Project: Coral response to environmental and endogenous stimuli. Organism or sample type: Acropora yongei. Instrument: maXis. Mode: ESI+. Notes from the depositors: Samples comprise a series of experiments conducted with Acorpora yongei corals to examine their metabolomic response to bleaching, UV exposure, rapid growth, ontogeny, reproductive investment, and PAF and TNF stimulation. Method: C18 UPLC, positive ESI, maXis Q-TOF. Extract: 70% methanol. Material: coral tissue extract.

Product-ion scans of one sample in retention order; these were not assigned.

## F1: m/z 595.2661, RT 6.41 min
<peaks>
x=593.298 y=45
x=491.241 y=50
x=470.223 y=56
x=440.390 y=46
x=425.225 y=49
x=417.118 y=53
x=406.946 y=50
x=399.214 y=54
x=397.163 y=58
x=393.217 y=49
x=367.178 y=45
x=357.012 y=91
x=333.208 y=45
x=321.010 y=50
x=300.986 y=55
x=283.987 y=71
x=265.020 y=59
x=264.973 y=55
x=258.113 y=46
x=254.018 y=66
x=235.129 y=46
x=210.084 y=45
x=207.998 y=100
x=164.933 y=45
x=140.147 y=47
x=129.032 y=44
x=120.967 y=44
x=104.107 y=93
</peaks>

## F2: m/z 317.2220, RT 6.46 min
<peaks>
x=281.193 y=21
x=258.919 y=17
x=243.139 y=19
x=221.125 y=19
x=204.195 y=18
x=199.145 y=20
x=197.131 y=26
x=189.126 y=100
x=187.141 y=20
x=183.126 y=18
x=182.098 y=19
x=172.123 y=18
x=171.114 y=34
x=169.097 y=19
x=161.136 y=17
x=157.100 y=30
x=155.087 y=18
x=147.079 y=68
x=143.086 y=52
x=140.911 y=19
x=133.099 y=31
x=130.077 y=18
x=129.068 y=30
x=119.085 y=22
x=117.068 y=31
x=109.061 y=30
x=107.049 y=18
x=101.950 y=20
</peaks>

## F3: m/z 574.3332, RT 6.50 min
<peaks>
x=572.359 y=24
x=514.270 y=19
x=475.346 y=20
x=390.309 y=53
x=389.306 y=100
x=345.278 y=18
x=317.270 y=17
x=315.267 y=28
x=315.188 y=20
x=298.258 y=19
x=260.059 y=18
x=258.113 y=20
x=217.195 y=17
x=216.188 y=20
x=190.124 y=21
x=189.164 y=22
x=187.150 y=19
x=176.149 y=17
x=173.021 y=33
x=169.101 y=19
x=166.055 y=17
x=163.150 y=19
x=149.093 y=18
x=133.101 y=39
x=119.084 y=19
x=106.051 y=36
x=105.073 y=19
x=98.982 y=66
</peaks>

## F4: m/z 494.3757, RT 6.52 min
<peaks>
x=435.227 y=9
x=401.165 y=10
x=371.220 y=10
x=369.945 y=12
x=367.251 y=10
x=314.278 y=32
x=313.270 y=18
x=303.918 y=10
x=303.218 y=10
x=279.198 y=11
x=257.245 y=17
x=241.104 y=13
x=240.100 y=37
x=239.236 y=13
x=209.116 y=11
x=209.053 y=14
x=189.094 y=10
x=185.074 y=18
x=184.073 y=50
x=182.997 y=9
x=182.028 y=11
x=181.024 y=26
x=166.063 y=18
x=163.022 y=10
x=124.999 y=45
x=106.112 y=11
x=105.110 y=16
x=104.106 y=100
</peaks>

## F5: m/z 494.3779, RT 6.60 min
<peaks>
x=494.371 y=26
x=460.776 y=15
x=383.144 y=15
x=381.175 y=14
x=366.191 y=15
x=365.196 y=19
x=361.272 y=14
x=355.939 y=14
x=321.206 y=15
x=294.899 y=14
x=272.055 y=15
x=269.148 y=19
x=263.070 y=19
x=260.032 y=16
x=240.097 y=25
x=235.123 y=14
x=222.086 y=16
x=220.937 y=16
x=219.118 y=14
x=184.073 y=91
x=181.048 y=14
x=181.023 y=20
x=178.096 y=15
x=168.074 y=14
x=124.995 y=16
x=111.093 y=17
x=105.105 y=14
x=104.106 y=100
</peaks>

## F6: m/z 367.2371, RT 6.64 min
<peaks>
x=315.157 y=53
x=307.161 y=44
x=303.069 y=38
x=288.185 y=43
x=253.159 y=46
x=240.192 y=39
x=233.120 y=46
x=223.146 y=39
x=216.169 y=42
x=204.137 y=53
x=202.171 y=42
x=199.153 y=48
x=190.161 y=45
x=190.122 y=64
x=186.123 y=39
x=173.104 y=44
x=172.054 y=43
x=170.105 y=38
x=159.083 y=55
x=157.099 y=59
x=155.085 y=52
x=141.072 y=43
x=135.078 y=74
x=117.069 y=98
x=107.088 y=39
x=105.068 y=100
x=99.977 y=38
x=91.052 y=41
</peaks>

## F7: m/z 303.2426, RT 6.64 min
<peaks>
x=205.119 y=16
x=175.149 y=15
x=173.132 y=18
x=172.120 y=14
x=159.116 y=43
x=157.097 y=14
x=155.086 y=29
x=147.115 y=18
x=145.103 y=57
x=143.085 y=24
x=141.070 y=24
x=135.081 y=23
x=133.102 y=33
x=132.089 y=22
x=131.085 y=67
x=130.077 y=15
x=129.069 y=43
x=128.059 y=19
x=119.084 y=100
x=118.072 y=19
x=117.069 y=52
x=115.052 y=23
x=107.083 y=48
x=105.068 y=94
x=103.052 y=15
x=95.085 y=15
x=93.068 y=19
x=91.053 y=29
</peaks>

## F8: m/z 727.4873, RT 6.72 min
<peaks>
x=711.462 y=67
x=628.893 y=70
x=625.299 y=91
x=620.556 y=72
x=579.778 y=78
x=576.051 y=68
x=570.243 y=67
x=561.371 y=100
x=552.088 y=83
x=527.829 y=64
x=515.809 y=83
x=444.144 y=78
x=431.134 y=70
x=422.185 y=65
x=406.183 y=91
x=396.943 y=68
x=393.165 y=64
x=388.868 y=64
x=377.230 y=81
x=369.210 y=72
x=367.240 y=68
x=354.117 y=100
x=341.189 y=64
x=341.160 y=77
x=327.071 y=90
x=305.133 y=78
x=275.162 y=70
x=263.077 y=78
</peaks>

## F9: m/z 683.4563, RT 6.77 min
<peaks>
x=679.092 y=32
x=631.026 y=30
x=623.455 y=32
x=557.277 y=32
x=543.012 y=26
x=540.821 y=24
x=528.132 y=31
x=441.218 y=24
x=375.227 y=28
x=373.232 y=100
x=371.210 y=26
x=371.159 y=26
x=350.147 y=29
x=346.241 y=31
x=336.124 y=22
x=335.953 y=24
x=335.206 y=24
x=282.898 y=23
x=271.314 y=24
x=270.318 y=33
x=263.190 y=24
x=255.120 y=25
x=251.096 y=34
x=235.129 y=24
x=169.051 y=24
x=165.087 y=22
x=146.984 y=35
x=107.965 y=45
</peaks>

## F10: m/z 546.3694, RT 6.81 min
<peaks>
x=507.280 y=15
x=489.289 y=15
x=488.281 y=18
x=487.278 y=100
x=485.282 y=12
x=474.149 y=12
x=445.252 y=16
x=414.480 y=16
x=408.485 y=14
x=399.159 y=17
x=351.209 y=13
x=343.225 y=13
x=341.302 y=34
x=327.136 y=12
x=318.860 y=15
x=270.319 y=14
x=239.073 y=14
x=237.092 y=11
x=235.071 y=15
x=217.005 y=14
x=207.993 y=37
x=184.074 y=16
x=149.139 y=11
x=146.982 y=20
x=140.957 y=17
x=120.961 y=12
x=105.109 y=15
x=104.105 y=54
</peaks>

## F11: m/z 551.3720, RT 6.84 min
<peaks>
x=549.376 y=53
x=549.337 y=53
x=489.328 y=58
x=483.302 y=49
x=444.249 y=71
x=407.202 y=60
x=401.197 y=50
x=391.187 y=52
x=391.076 y=68
x=365.270 y=51
x=339.254 y=49
x=323.117 y=50
x=321.242 y=61
x=293.131 y=49
x=277.223 y=73
x=276.147 y=54
x=270.311 y=53
x=269.099 y=56
x=263.154 y=49
x=258.103 y=52
x=237.108 y=63
x=227.856 y=52
x=223.098 y=71
x=221.150 y=69
x=208.118 y=51
x=184.074 y=100
x=139.115 y=73
x=121.096 y=61
</peaks>

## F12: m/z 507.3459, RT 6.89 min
<peaks>
x=505.350 y=6
x=492.386 y=6
x=473.310 y=4
x=467.240 y=4
x=449.241 y=7
x=423.802 y=4
x=422.805 y=4
x=420.347 y=4
x=406.813 y=4
x=400.129 y=4
x=397.189 y=4
x=389.253 y=5
x=383.728 y=4
x=361.302 y=4
x=351.664 y=4
x=346.211 y=4
x=305.206 y=4
x=303.190 y=4
x=275.863 y=4
x=242.117 y=5
x=185.073 y=4
x=184.073 y=46
x=181.080 y=4
x=166.063 y=8
x=163.149 y=4
x=125.000 y=13
x=105.069 y=4
x=104.105 y=100
</peaks>
